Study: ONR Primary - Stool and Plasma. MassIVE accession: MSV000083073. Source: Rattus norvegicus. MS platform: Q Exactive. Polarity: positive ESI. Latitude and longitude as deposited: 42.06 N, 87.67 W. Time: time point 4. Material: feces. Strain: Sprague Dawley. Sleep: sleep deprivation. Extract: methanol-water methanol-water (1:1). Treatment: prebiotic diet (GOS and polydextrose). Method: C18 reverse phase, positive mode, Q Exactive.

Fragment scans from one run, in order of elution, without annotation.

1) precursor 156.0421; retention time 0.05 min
72.9379 0.208, 74.0972 0.144, 90.9484 0.122, 113.9640 0.423, 114.9647 0.029, 115.9643 0.062, 130.0626 0.083, 131.9745 0.234, 132.9749 0.024, 156.0421 1.000

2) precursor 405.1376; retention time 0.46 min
70.0662 0.045, 84.0814 0.122, 86.0972 0.083, 99.0444 0.063, 99.9521 0.038, 124.9624 0.039, 129.1026 0.117, 147.1238 0.040, 358.1309 0.049, 405.1371 1.000

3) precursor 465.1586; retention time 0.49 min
84.0812 0.068, 104.9621 0.052, 140.0680 0.130, 177.1796 0.054, 465.1574 1.000

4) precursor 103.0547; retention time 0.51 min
53.0394 0.037, 56.0503 0.017, 56.9657 0.025, 58.0659 0.018, 61.0116 0.023, 78.9977 0.024, 84.9603 0.076, 95.0497 0.306, 97.0081 0.178, 103.0547 1.000

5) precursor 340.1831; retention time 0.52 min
72.0815 0.080, 84.0816 0.104, 110.0718 0.102, 166.0612 0.043, 209.1027 0.059, 252.1684 0.874, 253.1714 0.053, 262.1523 0.050, 280.1629 0.047, 340.1846 1.000

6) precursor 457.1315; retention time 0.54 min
58.0433 0.055, 70.0659 0.101, 120.9476 0.043, 140.0685 0.087, 200.0182 0.050, 332.3996 0.046, 340.7657 0.055, 457.1319 1.000

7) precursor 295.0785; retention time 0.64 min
70.0657 0.092, 84.0813 0.211, 114.1022 0.084, 120.0811 0.227, 123.0789 0.130, 129.1025 0.070, 135.0915 0.060, 137.0944 0.058, 295.0794 1.000

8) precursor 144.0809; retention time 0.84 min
84.9603 0.352, 85.0291 0.031, 97.0083 0.079, 102.9709 0.065, 116.9722 0.035, 120.0239 0.045, 120.9812 0.049, 122.0195 1.000, 135.0067 0.022, 144.0809 0.178

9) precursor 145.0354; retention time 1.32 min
56.9656 0.014, 72.0816 0.040, 84.9604 0.110, 97.0081 0.072, 102.9707 0.026, 104.0091 0.015, 120.9813 0.016, 122.0195 1.000, 123.0233 0.012, 145.0349 0.047

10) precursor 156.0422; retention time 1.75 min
56.9657 0.055, 72.9380 0.359, 73.9386 0.044, 74.0972 0.171, 90.9484 0.135, 110.0714 0.089, 113.9641 0.453, 130.0633 0.122, 131.9747 0.308, 156.0421 1.000

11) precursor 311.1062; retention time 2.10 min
55.0551 0.041, 101.0600 0.092, 115.9953 0.052, 211.0529 0.310, 311.1071 1.000

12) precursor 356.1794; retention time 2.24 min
84.0814 0.087, 110.0720 0.067, 129.1017 0.088, 150.9918 0.063, 243.0840 0.059, 269.1477 0.122, 282.1452 0.077, 326.1704 0.137, 341.7479 0.063, 356.1799 1.000

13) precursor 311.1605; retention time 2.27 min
55.0550 0.073, 72.0814 0.067, 84.0814 0.095, 117.1244 0.056, 193.0984 0.102, 211.1080 0.171, 311.1559 1.000

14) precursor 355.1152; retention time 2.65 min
50.9017 0.048, 70.0661 0.062, 72.0815 0.058, 84.0815 0.073, 86.0970 0.119, 196.1443 0.115, 202.8085 0.070, 274.3288 0.058, 355.1151 1.000

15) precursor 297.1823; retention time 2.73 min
71.0498 0.033, 71.0863 0.044, 81.0704 0.042, 84.0812 0.030, 99.0809 0.040, 121.0401 0.102, 139.0502 1.000, 140.0531 0.031, 141.1281 0.046, 297.1819 0.559

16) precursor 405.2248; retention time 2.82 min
70.0660 0.044, 79.9221 0.027, 86.0974 0.049, 161.8273 0.031, 221.7573 0.035, 387.2143 0.101, 405.2251 1.000

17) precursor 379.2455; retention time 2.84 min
70.0659 0.065, 72.0814 0.067, 84.0816 0.066, 86.0971 0.167, 172.0380 0.073, 187.1444 0.136, 217.9247 0.068, 229.2918 0.065, 251.8247 0.076, 379.2469 1.000

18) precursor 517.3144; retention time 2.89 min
72.0814 0.076, 86.0969 0.142, 93.1021 0.059, 103.0395 0.069, 153.1767 0.067, 194.9080 0.061, 201.7736 0.065, 449.3098 0.070, 517.3191 1.000

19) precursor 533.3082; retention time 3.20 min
73.9529 0.049, 119.0807 0.051, 243.1100 0.061, 248.0670 0.128, 297.8282 0.052, 518.4136 0.054, 528.8651 0.061, 533.3097 1.000

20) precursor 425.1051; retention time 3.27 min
236.0589 0.137, 238.0753 0.041, 254.0702 1.000, 272.0805 0.156, 277.0864 0.061, 343.1327 0.308, 361.1436 0.928, 362.1465 0.088, 379.1540 0.502, 384.1599 0.053

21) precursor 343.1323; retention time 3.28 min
116.1072 0.055, 200.0600 0.058, 210.0806 0.058, 224.0586 0.121, 236.0585 0.281, 238.0741 0.057, 254.0701 1.000, 272.0802 0.142, 283.0960 0.055, 343.1317 0.172

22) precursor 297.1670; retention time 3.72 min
81.0705 0.080, 95.0861 0.079, 105.0705 0.070, 109.1018 0.075, 119.0862 0.072, 147.1179 0.071, 237.1652 0.077, 251.1803 0.077, 279.2091 0.131, 297.1653 1.000

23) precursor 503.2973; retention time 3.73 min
52.9436 0.032, 80.9530 0.031, 109.1017 0.051, 166.0862 0.034, 167.1035 0.039, 180.1033 0.043, 220.0673 0.036, 376.3352 0.043, 485.2899 0.067, 503.2944 1.000

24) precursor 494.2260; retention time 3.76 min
122.9722 0.055, 124.0434 0.059, 146.0583 0.061, 147.0657 0.108, 191.0551 0.050, 202.0840 1.000, 203.0874 0.085, 325.1529 0.087, 369.1457 0.053, 494.2265 0.518

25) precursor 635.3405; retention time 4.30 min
140.0686 0.168, 148.0733 0.186, 202.0841 0.411, 203.0901 0.022, 204.0632 0.093, 206.0789 0.239, 209.1765 0.019, 327.1698 0.122, 331.1631 1.000, 332.1673 0.083

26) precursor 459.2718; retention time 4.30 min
81.0707 0.077, 95.0864 0.118, 107.0862 0.134, 109.1020 0.120, 123.1174 0.066, 145.1010 0.099, 159.1174 0.128, 202.0838 0.075, 441.2578 0.088, 459.2692 1.000

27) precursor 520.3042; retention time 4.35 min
109.1020 0.048, 215.2521 0.045, 221.1469 0.044, 314.9171 0.046, 456.3116 0.240, 520.3048 1.000

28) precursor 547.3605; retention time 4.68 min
115.9438 0.035, 140.0690 0.032, 177.1549 0.037, 312.3723 0.033, 333.3954 0.031, 485.3024 0.037, 511.3379 0.073, 529.3541 0.155, 547.3658 1.000

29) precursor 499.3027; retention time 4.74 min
67.9617 0.038, 90.9773 0.101, 95.0860 0.046, 206.8999 0.041, 301.0221 0.046, 431.2746 0.068, 453.2566 0.095, 454.2559 0.049, 499.3005 1.000

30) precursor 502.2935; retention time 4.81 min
119.0861 0.019, 153.8463 0.023, 182.0969 0.020, 183.1172 0.025, 235.8513 0.018, 314.0965 0.019, 328.3839 0.020, 502.2959 1.000

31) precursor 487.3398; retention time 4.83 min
107.0862 0.129, 109.1016 0.096, 121.1016 0.110, 465.2554 0.174, 469.2942 0.083, 487.3387 1.000

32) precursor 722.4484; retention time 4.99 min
168.1024 0.141, 180.1019 1.000, 287.1749 0.080, 305.1864 0.243, 313.8041 0.062, 398.9769 0.059, 430.2689 0.432, 431.2712 0.068, 466.1930 0.058, 621.4403 0.069

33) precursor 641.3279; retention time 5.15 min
202.0851 0.022, 212.0659 0.352, 224.0659 1.000, 225.0688 0.049, 315.1680 0.182, 316.1689 0.016, 337.1499 0.618, 338.1540 0.045, 349.1507 0.100, 355.1610 0.034

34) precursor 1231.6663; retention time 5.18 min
224.0592 0.059, 242.0704 0.061, 331.1337 0.079, 349.1434 1.000, 350.1469 0.060, 367.1543 0.385, 385.1442 0.070, 456.2184 0.065, 510.2278 0.106, 635.3035 0.045

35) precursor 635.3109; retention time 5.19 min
140.0681 0.136, 180.1020 0.143, 224.0594 0.224, 242.0701 0.083, 331.1346 0.097, 349.1437 1.000, 367.1538 0.397, 385.1430 0.096, 456.2182 0.094, 510.2271 0.162

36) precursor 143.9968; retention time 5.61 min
56.9656 0.119, 79.0184 0.371, 84.9604 1.000, 88.0237 0.316, 97.0081 0.061, 102.9706 0.286, 120.9811 0.119, 121.9664 0.211, 122.0195 0.806, 134.0129 0.073

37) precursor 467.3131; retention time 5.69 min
71.8818 0.024, 104.1075 0.120, 172.8487 0.029, 184.0732 0.195, 312.2889 0.055, 444.9520 0.026, 467.3139 1.000

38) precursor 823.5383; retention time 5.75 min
83.0861 0.038, 395.2253 0.060, 413.2363 0.410, 414.2391 0.037, 431.2473 0.551, 432.2516 0.069, 449.2576 1.000, 450.2604 0.115, 467.2661 0.184, 472.2754 0.039

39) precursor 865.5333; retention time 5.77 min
80.9485 1.000, 268.9169 0.025, 437.2647 0.179, 438.2684 0.023, 473.2405 0.347, 473.3116 0.025, 474.2440 0.048, 523.0164 0.021, 700.1278 0.020, 789.5118 0.021

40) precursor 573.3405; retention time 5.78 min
146.0577 0.188, 148.0733 0.255, 202.0839 1.000, 203.0877 0.063, 281.1627 0.051, 315.1677 0.624, 316.1708 0.058, 327.1678 0.266, 328.1709 0.031, 573.3378 0.064

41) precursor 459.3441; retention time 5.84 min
68.0230 0.054, 95.0859 0.078, 141.9402 0.061, 149.0965 0.162, 164.0735 0.068, 165.0908 0.129, 258.9516 0.062, 459.3448 1.000

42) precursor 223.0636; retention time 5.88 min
51.0793 0.282, 89.0918 0.342, 120.0790 0.385, 184.9785 0.384, 200.9714 0.497, 216.2527 0.373, 223.0626 1.000

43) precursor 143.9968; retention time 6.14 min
56.9656 0.141, 70.0133 0.097, 79.0186 0.666, 84.9604 1.000, 88.0238 0.585, 97.0289 0.082, 102.9707 0.234, 120.9809 0.145, 121.9666 0.344, 122.0195 0.502

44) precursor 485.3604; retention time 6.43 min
74.0408 0.050, 80.1059 0.048, 243.1729 0.070, 313.2735 0.162, 340.9525 0.063, 438.9497 0.058, 485.3641 1.000

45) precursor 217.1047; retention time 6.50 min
80.9485 0.081, 157.0259 0.146, 217.1046 1.000

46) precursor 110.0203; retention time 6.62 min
55.0551 0.041, 67.0550 0.279, 72.9379 0.040, 81.0705 0.070, 86.0071 0.031, 87.0047 1.000, 88.0047 0.102, 96.0098 0.180, 97.0099 0.074, 105.0039 0.037

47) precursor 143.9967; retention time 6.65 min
56.9656 0.165, 62.9298 0.093, 79.0185 1.000, 84.9603 0.630, 88.0237 0.838, 102.9707 0.165, 120.9653 0.085, 120.9810 0.089, 121.9665 0.482, 122.0195 0.213

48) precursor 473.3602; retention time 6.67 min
64.9781 0.073, 121.9440 0.071, 130.1708 0.061, 139.0242 0.092, 144.1273 0.069, 152.0322 0.201, 163.9523 0.070, 172.1509 0.065, 201.0071 0.094, 473.3619 1.000

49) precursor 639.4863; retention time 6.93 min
321.2101 0.332, 322.2156 0.020, 339.2206 1.000, 340.2255 0.068, 357.2312 0.708, 358.2346 0.044, 375.2413 0.096, 380.2464 0.055, 583.8217 0.013, 639.4863 0.049

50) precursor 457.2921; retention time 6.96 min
115.0368 0.094, 159.1158 0.087, 196.8123 0.056, 227.2375 0.051, 245.0762 0.051, 377.2258 0.052, 419.3510 0.053, 457.2878 1.000

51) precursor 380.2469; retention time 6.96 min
56.9658 0.038, 80.9487 0.048, 321.2089 0.357, 339.1821 0.057, 339.2210 1.000, 340.2253 0.106, 357.2310 0.599, 358.2352 0.063, 368.3588 0.051, 375.2412 0.088

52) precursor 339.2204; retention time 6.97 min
56.9656 0.046, 321.2104 0.397, 339.2209 1.000

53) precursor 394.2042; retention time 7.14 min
75.0591 0.056, 81.0698 0.054, 351.1631 0.152, 353.1772 0.325, 371.1883 1.000, 372.1936 0.150, 394.2067 0.088

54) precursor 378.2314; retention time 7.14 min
144.1828 0.037, 178.8034 0.040, 204.1714 0.036, 296.9235 0.037, 321.9098 0.038, 337.2046 0.334, 355.2160 1.000, 356.2192 0.082, 373.2261 0.180, 378.2317 0.050

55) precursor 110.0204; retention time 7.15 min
67.0550 0.065, 69.0707 0.041, 72.9379 0.029, 77.9994 0.043, 86.0070 0.022, 87.0047 1.000, 88.0048 0.095, 90.9483 0.022, 96.0099 0.169, 97.0100 0.088

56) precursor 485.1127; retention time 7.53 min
75.9411 0.019, 76.0927 0.020, 86.9777 0.020, 87.9573 0.022, 116.0398 0.022, 135.9906 0.021, 163.1226 0.024, 174.8452 0.024, 230.2543 0.023, 485.1133 1.000

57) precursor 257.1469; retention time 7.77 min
66.9114 0.029, 81.9852 0.032, 83.0051 0.030, 140.0683 1.000, 147.1165 0.050, 244.1264 0.032, 257.1455 0.051

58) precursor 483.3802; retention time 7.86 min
124.1473 0.049, 162.1428 0.053, 178.0260 0.045, 331.2609 0.203, 383.2924 0.085, 394.3844 0.056, 410.0995 0.059, 418.6890 0.065, 483.3858 1.000

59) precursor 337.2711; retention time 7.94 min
64.9786 0.050, 81.0704 0.044, 81.1122 0.041, 99.0352 0.040, 174.9898 0.064, 189.0061 0.118, 267.0895 0.073, 274.3144 0.046, 309.1300 0.051, 337.2711 1.000

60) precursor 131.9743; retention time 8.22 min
62.9299 0.143, 86.0972 0.109, 88.0049 1.000, 89.0025 0.488, 90.9037 0.250, 97.0101 0.919, 98.0078 0.465, 115.9642 0.239, 117.9599 0.127, 121.9665 0.136
